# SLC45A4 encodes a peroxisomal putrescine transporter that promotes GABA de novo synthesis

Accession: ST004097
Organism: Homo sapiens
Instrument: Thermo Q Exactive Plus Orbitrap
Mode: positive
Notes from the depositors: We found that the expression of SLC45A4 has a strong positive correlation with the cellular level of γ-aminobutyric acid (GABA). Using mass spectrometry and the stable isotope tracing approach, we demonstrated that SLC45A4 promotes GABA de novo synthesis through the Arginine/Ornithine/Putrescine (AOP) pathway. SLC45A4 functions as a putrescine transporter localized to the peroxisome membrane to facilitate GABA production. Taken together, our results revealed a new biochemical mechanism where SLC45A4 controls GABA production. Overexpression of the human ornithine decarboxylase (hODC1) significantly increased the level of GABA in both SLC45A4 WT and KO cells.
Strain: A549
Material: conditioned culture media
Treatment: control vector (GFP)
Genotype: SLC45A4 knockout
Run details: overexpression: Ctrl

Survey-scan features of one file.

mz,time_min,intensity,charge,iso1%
538.119,5.94,6.4e4,-,-
337.074,5.94,6.2e4,-,-
579.908,5.94,5.8e4,-,-
340.165,5.94,5.7e4,-,-
275.110,5.94,5.7e4,-,-
282.191,5.94,5.0e4,-,-
103.132,5.94,5.0e4,-,-
227.139,5.94,5.0e4,-,-
304.285,5.94,4.8e4,-,-
208.118,5.94,4.3e4,-,-
120.056,5.94,4.2e4,-,-
258.065,5.94,1.3e5,-,-
275.047,5.94,1.2e5,-,-
348.111,5.94,9.4e4,-,-
350.149,5.94,9.3e4,-,-
178.107,5.94,6.3e4,-,-
237.144,5.94,5.5e4,-,-
240.180,5.94,4.9e4,-,-
464.114,5.94,4.0e4,-,-
253.128,5.95,6.8e4,-,-
160.097,5.95,5.6e4,-,-
252.144,5.95,1.7e5,-,-
396.166,5.95,9.2e4,-,-
239.226,5.95,9.0e4,-,-
160.181,5.95,7.5e4,-,-
100.051,5.95,6.9e4,-,-
518.317,5.95,5.7e4,-,-
121.040,5.95,5.7e4,-,-
168.102,5.95,4.9e4,-,-
194.154,5.95,4.8e4,-,-
188.128,5.95,4.6e4,-,-
267.144,5.95,4.6e4,-,-
166.054,5.95,4.1e4,-,-
521.169,5.96,1.6e5,-,-
336.052,5.96,9.2e4,-,-
162.112,5.96,7.8e4,-,-
152.203,5.96,6.8e4,-,-
256.014,5.96,6.5e4,-,-
181.139,5.96,5.8e4,-,-
351.212,5.96,5.7e4,-,-
117.066,5.96,5.5e4,-,-
205.143,5.96,5.1e4,-,-
395.182,5.96,4.9e4,-,-
224.149,5.96,4.3e4,-,-
207.159,5.96,4.2e4,-,-
209.138,5.96,4.0e4,-,-
202.994,5.96,1.7e5,-,-
314.181,5.96,1.4e5,-,-
320.065,5.96,1.4e5,-,-
209.102,5.96,1.4e5,-,-
116.107,5.96,8.6e4,-,-
259.072,5.96,6.8e4,-,-
240.028,5.96,6.3e4,-,-
170.137,5.96,6.0e4,-,-
117.030,5.96,5.3e4,-,-
119.085,5.96,4.8e4,-,-
201.026,5.96,4.8e4,-,-
380.254,5.96,4.6e4,-,-
385.090,5.96,4.6e4,-,-
128.071,5.96,3.8e4,-,-
146.980,5.97,5.2e4,-,-
416.285,5.97,5.0e4,-,-
235.118,5.97,4.9e4,-,-
182.102,5.97,4.9e4,-,-
361.013,5.97,4.0e4,-,-
120.102,5.97,3.8e4,-,-
459.102,5.97,6.3e4,-,-
229.062,5.97,5.4e4,-,-
141.102,5.97,4.2e4,-,-
185.165,5.97,4.1e4,-,-
263.061,5.98,1.4e5,-,-
230.079,5.98,1.2e5,-,-
180.087,5.98,6.9e4,-,-
89.116,5.98,6.8e4,-,-
335.181,5.98,6.6e4,-,-
562.343,5.98,6.3e4,-,-
196.023,5.98,5.9e4,-,-
130.061,5.98,5.7e4,-,-
407.075,5.98,5.4e4,-,-
386.238,5.98,4.9e4,-,-
159.113,5.98,4.8e4,-,-
226.016,5.98,4.5e4,-,-
294.206,5.98,4.3e4,-,-
221.140,5.99,1.5e5,-,-
226.129,5.99,9.4e4,-,-
143.056,5.99,6.7e4,-,-
116.046,5.99,6.7e4,-,-
520.333,5.99,5.2e4,-,-
242.053,5.99,5.2e4,-,-
134.118,5.99,5.0e4,-,-
166.098,5.99,4.6e4,-,-
282.191,5.99,4.4e4,-,-
238.986,5.99,4.4e4,-,-
606.370,5.99,4.1e4,-,-
267.180,5.99,3.8e4,-,-
139.061,5.99,1.8e5,-,-
206.078,5.99,9.2e4,-,-
90.055,5.99,7.3e4,-,-
98.072,5.99,6.7e4,-,-
257.179,5.99,6.1e4,-,-
158.067,5.99,6.0e4,-,-
177.112,5.99,5.3e4,-,-
359.056,5.99,5.2e4,-,-
227.089,5.99,4.9e4,-,-
192.123,5.99,4.8e4,-,-
87.067,5.99,4.7e4,-,-
153.103,5.99,4.5e4,-,-
244.190,5.99,4.4e4,-,-
294.003,5.99,4.1e4,-,-
119.085,5.99,3.9e4,-,-
339.060,6.00,7.6e4,-,-
195.114,6.00,5.8e4,-,-
238.165,6.00,4.7e4,-,-
221.078,6.00,4.7e4,-,-
224.187,6.00,4.6e4,-,-
146.092,6.00,4.6e4,-,-
239.224,6.00,4.5e4,-,-
205.068,6.00,4.4e4,-,-
156.102,6.00,4.2e4,-,-
138.066,6.00,3.9e4,-,-
252.188,6.00,4.4e4,-,-
272.170,6.00,4.3e4,-,-
206.067,6.00,4.1e4,-,-
225.072,6.01,1.1e5,-,-
182.067,6.01,8.4e4,-,-
169.126,6.01,5.7e4,-,-
240.152,6.01,4.8e4,-,-
162.076,6.01,4.7e4,-,-
296.100,6.01,4.0e4,-,-
150.113,6.01,3.9e4,-,-
341.252,6.01,3.8e4,-,-
202.084,6.01,1.8e5,-,-
144.040,6.01,1.6e5,-,-
176.997,6.01,1.4e5,-,-
141.041,6.01,1.3e5,-,-
298.186,6.01,6.9e4,-,-
113.046,6.01,6.1e4,-,-
202.144,6.01,5.1e4,-,-
584.356,6.01,4.5e4,-,-
215.223,6.01,4.5e4,-,-
209.173,6.01,4.0e4,-,-
296.171,6.01,4.0e4,-,-
230.248,6.01,3.9e4,-,-
270.155,6.02,1.3e5,-,-
227.992,6.02,4.2e4,-,-
140.057,6.02,5.1e4,-,-
93.022,6.02,4.2e4,-,-
214.988,6.03,1.9e5,-,-
253.044,6.03,9.4e4,-,-
178.881,6.03,6.5e4,-,-
123.085,6.03,4.7e4,-,-
304.284,6.03,4.1e4,-,-
182.139,6.03,3.8e4,-,-
187.058,6.04,9.8e4,-,-
197.968,6.04,6.6e4,-,-
178.022,6.04,6.3e4,-,-
249.049,6.04,4.7e4,-,-
96.056,6.04,4.4e4,-,-
183.113,6.04,3.9e4,-,-
111.017,6.04,1.1e5,-,-
180.049,6.04,9.8e4,-,-
205.033,6.04,9.7e4,-,-
220.044,6.04,6.8e4,-,-
301.021,6.04,5.0e4,-,-
422.988,6.04,4.0e4,-,-
182.978,6.05,7.9e4,-,-
203.934,6.05,6.8e4,-,-
254.005,6.05,5.0e4,-,-
207.159,6.05,3.8e4,-,-
231.084,6.06,1.8e5,-,-
119.086,6.06,3.9e4,-,-
275.110,6.07,1.6e5,-,-
78.956,6.07,7.4e4,-,-
224.881,6.07,5.5e4,-,-
82.053,6.07,3.7e4,-,-
319.136,6.07,9.1e4,-,-
323.062,6.08,5.7e4,-,-
363.162,6.08,4.7e4,-,-
124.097,6.08,4.3e4,-,-
286.943,6.08,4.0e4,-,-
204.220,6.08,3.9e4,-,-
340.882,6.08,1.1e5,-,-
206.028,6.08,1.0e5,-,-
526.883,6.08,8.7e4,-,-
233.099,6.09,1.5e5,-,-
241.116,6.09,1.4e5,-,-
286.126,6.09,8.9e4,-,-
402.883,6.09,8.8e4,-,-
239.947,6.09,5.6e4,-,-
273.094,6.09,5.4e4,-,-
486.865,6.09,5.2e4,-,-
198.951,6.09,4.4e4,-,-
156.088,6.09,1.7e5,-,-
462.903,6.09,1.3e5,-,-
242.962,6.09,1.1e5,-,-
524.904,6.09,1.1e5,-,-
356.913,6.09,1.0e5,-,-
628.888,6.09,9.9e4,-,-
216.129,6.09,9.1e4,-,-
358.918,6.09,9.1e4,-,-
274.936,6.09,9.1e4,-,-
252.929,6.09,9.0e4,-,-
163.112,6.09,7.5e4,-,-
215.978,6.09,6.6e4,-,-
548.866,6.09,6.4e4,-,-
243.120,6.09,6.4e4,-,-
630.866,6.09,6.1e4,-,-
315.178,6.09,5.8e4,-,-
231.120,6.09,5.0e4,-,-
172.058,6.10,1.6e5,-,-
399.178,6.10,1.6e5,-,-
302.974,6.10,1.3e5,-,-
546.886,6.10,8.9e4,-,-
241.973,6.10,8.7e4,-,-
285.142,6.10,8.5e4,-,-
422.885,6.10,7.8e4,-,-
201.110,6.10,6.4e4,-,-
484.885,6.10,6.3e4,-,-
522.924,6.10,1.6e5,-,-
400.903,6.10,1.4e5,-,-
177.038,6.10,1.1e5,-,-
313.235,6.10,9.3e4,-,-
212.936,6.10,8.5e4,-,-
614.954,6.10,8.0e4,-,-
285.056,6.11,1.9e5,-,-
218.108,6.11,1.8e5,-,-
599.853,6.11,1.4e5,-,-
482.906,6.11,1.3e5,-,-
520.920,6.11,1.0e5,-,-
331.209,6.11,1.5e5,-,-
242.100,6.11,1.2e5,-,-
197.090,6.11,1.2e5,-,-
333.152,6.11,1.1e5,-,-
440.948,6.11,9.9e4,-,-
212.004,6.11,8.6e4,-,-
306.160,6.11,7.8e4,-,-
300.113,6.11,7.4e4,-,-
586.891,6.12,1.6e5,-,-
564.909,6.12,1.5e5,-,-
532.951,6.12,1.2e5,-,-
544.906,6.12,1.0e5,-,-
493.013,6.12,9.9e4,-,-
237.967,6.12,8.7e4,-,-
303.141,6.12,7.3e4,-,-
705.956,6.12,1.7e5,-,-
225.205,6.12,1.4e5,-,-
626.909,6.12,1.1e5,-,-
245.136,6.12,1.0e5,-,-
377.946,6.12,7.1e4,-,-
358.945,6.13,1.8e5,-,-
674.943,6.13,1.3e5,-,-
448.979,6.13,1.8e5,-,-
252.980,6.13,1.6e5,-,-
123.003,6.13,1.5e5,-,-
903.424,6.13,1.5e5,-,-
350.797,6.13,1.2e5,-,-
582.274,6.13,1.2e5,-,-
116.144,6.13,1.2e5,-,-
487.189,6.13,1.1e5,-,-
173.983,6.14,1.8e5,-,-
739.418,6.14,1.5e5,-,-
229.025,6.14,1.1e5,-,-
244.910,6.14,8.6e4,-,-
502.940,6.14,1.9e5,-,-
861.920,6.14,1.9e5,-,-
818.970,6.14,1.8e5,-,-
599.993,6.14,1.7e5,-,-
832.899,6.14,1.6e5,-,-
147.998,6.14,1.6e5,-,-
437.235,6.14,1.4e5,-,-
191.115,6.14,1.3e5,-,-
645.434,6.14,1.2e5,-,-
389.230,6.14,7.9e4,-,-
660.963,6.15,1.9e5,-,-
411.010,6.15,1.5e5,-,-
604.954,6.15,1.0e5,-,-
120.987,6.15,9.3e4,-,-
713.007,6.15,1.9e5,-,-
787.958,6.15,1.7e5,-,-
924.935,6.15,1.6e5,-,-
459.948,6.15,1.4e5,-,-
679.515,6.15,1.2e5,-,-
408.960,6.15,1.1e5,-,-
129.052,6.15,9.7e4,-,-
597.511,6.15,9.7e4,-,-
520.968,6.15,9.3e4,-,-
97.019,6.15,8.6e4,-,-
952.941,6.16,2.0e5,-,-
623.954,6.16,2.0e5,-,-
672.006,6.16,1.8e5,-,-
592.940,6.16,1.8e5,-,-
943.922,6.16,1.8e5,-,-
867.480,6.16,1.7e5,-,-
802.018,6.16,1.7e5,-,-
806.990,6.16,1.6e5,-,-
756.953,6.16,1.6e5,-,-
720.516,6.16,1.6e5,-,-
672.996,6.16,1.4e5,-,-
951.963,6.16,1.3e5,-,-
626.000,6.16,1.2e5,-,-
682.972,6.16,1.1e5,-,-
196.126,6.16,1.1e5,-,-
580.994,6.16,1.0e5,-,-
433.291,6.16,9.8e4,-,-
530.981,6.16,9.4e4,-,-
351.210,6.16,1.9e5,-,-
684.487,6.16,1.7e5,-,-
891.443,6.16,1.6e5,-,-
271.981,6.16,1.6e5,-,-
993.008,6.16,1.5e5,-,-
949.484,6.16,1.4e5,-,-
643.486,6.16,1.4e5,-,-
404.973,6.16,1.3e5,-,-
487.189,6.16,1.1e5,-,-
573.464,6.16,1.0e5,-,-
256.987,6.17,1.8e5,-,-
520.482,6.17,1.7e5,-,-
830.951,6.17,1.5e5,-,-
284.993,6.17,1.4e5,-,-
801.930,6.17,1.2e5,-,-
845.024,6.17,1.9e5,-,-
533.909,6.17,1.6e5,-,-
436.012,6.17,1.5e5,-,-
900.973,6.17,1.5e5,-,-
814.498,6.17,1.3e5,-,-
259.115,6.17,1.1e5,-,-
308.990,6.17,1.0e5,-,-
128.907,6.17,9.4e4,-,-
353.976,6.18,1.5e5,-,-
458.970,6.18,2.0e5,-,-
810.917,6.18,1.8e5,-,-
584.944,6.18,1.7e5,-,-
739.906,6.18,1.7e5,-,-
704.980,6.18,1.7e5,-,-
638.514,6.18,1.6e5,-,-
941.974,6.18,1.6e5,-,-
973.445,6.18,1.3e5,-,-
543.942,6.18,1.3e5,-,-
229.068,6.18,1.2e5,-,-
432.717,6.18,1.1e5,-,-
532.463,6.18,9.9e4,-,-
584.976,6.18,9.6e4,-,-
74.851,6.18,9.6e4,-,-
920.464,6.19,1.8e5,-,-
229.025,6.19,1.5e5,-,-
608.966,6.19,1.1e5,-,-
748.949,6.19,2.0e5,-,-
686.924,6.19,1.9e5,-,-
82.027,6.19,1.9e5,-,-
727.437,6.19,1.8e5,-,-
350.791,6.19,1.8e5,-,-
541.951,6.19,1.8e5,-,-
888.994,6.19,1.7e5,-,-
326.957,6.19,1.6e5,-,-
883.932,6.19,1.5e5,-,-
633.943,6.19,1.5e5,-,-
908.483,6.19,1.3e5,-,-
719.928,6.19,1.3e5,-,-
498.972,6.19,1.2e5,-,-
602.485,6.19,9.9e4,-,-
731.965,6.19,9.4e4,-,-
419.970,6.20,1.9e5,-,-
543.998,6.20,1.7e5,-,-
691.997,6.20,1.3e5,-,-
745.613,6.20,1.2e5,-,-
351.215,6.20,1.2e5,-,-
604.434,6.20,1.1e5,-,-
348.895,6.20,8.4e4,-,-
354.009,6.20,2.0e5,-,-
518.014,6.20,1.7e5,-,-
599.854,6.20,1.2e5,-,-
437.235,6.20,1.1e5,-,-
116.143,6.20,1.1e5,-,-
554.999,6.20,9.8e4,-,-
768.438,6.21,2.0e5,-,-
498.990,6.21,1.7e5,-,-
809.440,6.21,1.8e5,-,-
510.937,6.21,1.7e5,-,-
569.969,6.21,1.5e5,-,-
656.913,6.22,1.9e5,-,-
481.917,6.22,1.2e5,-,-
333.955,6.22,9.5e4,-,-
874.894,6.22,8.4e4,-,-
750.896,6.22,1.5e5,-,-
80.948,6.22,1.5e5,-,-
386.078,6.22,1.2e5,-,-
301.141,6.22,1.1e5,-,-
520.968,6.22,7.5e4,-,-
465.207,6.23,1.9e5,-,-
645.434,6.23,1.6e5,-,-
104.107,6.23,1.5e5,-,-
872.917,6.23,1.0e5,-,-
308.990,6.23,8.2e4,-,-
646.912,6.23,2.0e5,-,-
364.952,6.23,2.0e5,-,-
615.912,6.23,1.9e5,-,-
608.936,6.23,1.4e5,-,-
435.988,6.23,1.2e5,-,-
266.892,6.23,1.1e5,-,-
287.146,6.23,1.0e5,-,-
